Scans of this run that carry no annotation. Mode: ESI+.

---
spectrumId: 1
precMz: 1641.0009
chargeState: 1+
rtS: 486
ions:
  619.473: 999
  620.477: 704
  335.258: 460
  184.074: 404
  119.086: 135
  121.102: 120
  336.261: 114
  695.502: 107
  131.086: 97
  301.691: 84

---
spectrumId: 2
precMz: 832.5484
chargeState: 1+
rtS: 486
ions:
  184.074: 999
  86.097: 72
  125.000: 31

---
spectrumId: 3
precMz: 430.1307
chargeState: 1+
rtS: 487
ions:
  97.011: 999
  165.091: 58
  430.131: 56

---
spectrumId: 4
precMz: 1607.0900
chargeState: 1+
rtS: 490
ions:
  184.074: 999
  185.077: 54
  125.000: 48

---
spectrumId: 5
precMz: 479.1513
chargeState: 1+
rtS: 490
ions:
  97.011: 999
  479.153: 71

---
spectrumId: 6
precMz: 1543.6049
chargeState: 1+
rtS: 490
ions:
  184.074: 999
  135.081: 630
  1482.591: 531
  295.133: 441
  251.143: 273
  255.102: 257
  296.137: 107
  549.227: 84
  107.050: 72
  256.107: 63

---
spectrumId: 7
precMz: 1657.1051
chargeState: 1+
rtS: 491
ions:
  184.074: 999
  185.077: 54
  125.000: 48
  828.556: 28
  829.559: 26

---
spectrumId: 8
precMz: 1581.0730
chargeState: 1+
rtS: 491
ions:
  184.074: 999
  185.077: 62
  125.000: 37

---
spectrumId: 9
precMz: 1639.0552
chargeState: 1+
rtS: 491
ions:
  184.074: 999
  185.077: 64
  125.000: 38
  829.558: 23

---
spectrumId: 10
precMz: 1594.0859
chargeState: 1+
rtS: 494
ions:
  184.074: 999
  125.000: 35
  828.556: 29
  766.540: 25

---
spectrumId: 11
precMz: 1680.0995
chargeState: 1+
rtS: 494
ions:
  184.074: 999
  668.474: 89
  667.470: 78
  125.000: 44
  792.468: 43
  146.982: 43
  669.477: 38
  852.549: 37
  791.464: 32
  851.539: 27

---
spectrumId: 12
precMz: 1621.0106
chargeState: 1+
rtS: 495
ions:
  184.074: 999
  669.489: 550
  670.492: 497
  385.274: 206
  185.077: 117
  131.086: 117
  117.070: 88
  119.086: 87
  386.278: 85
  145.101: 74

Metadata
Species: Danio rerio
Instrument: Thermo Q Exactive HF-X Orbitrap
Time: 4 weeks
Method: reversed phase C18, positive/negative switching, lipidomics
Genotype: wild type
Material: muscle
Sample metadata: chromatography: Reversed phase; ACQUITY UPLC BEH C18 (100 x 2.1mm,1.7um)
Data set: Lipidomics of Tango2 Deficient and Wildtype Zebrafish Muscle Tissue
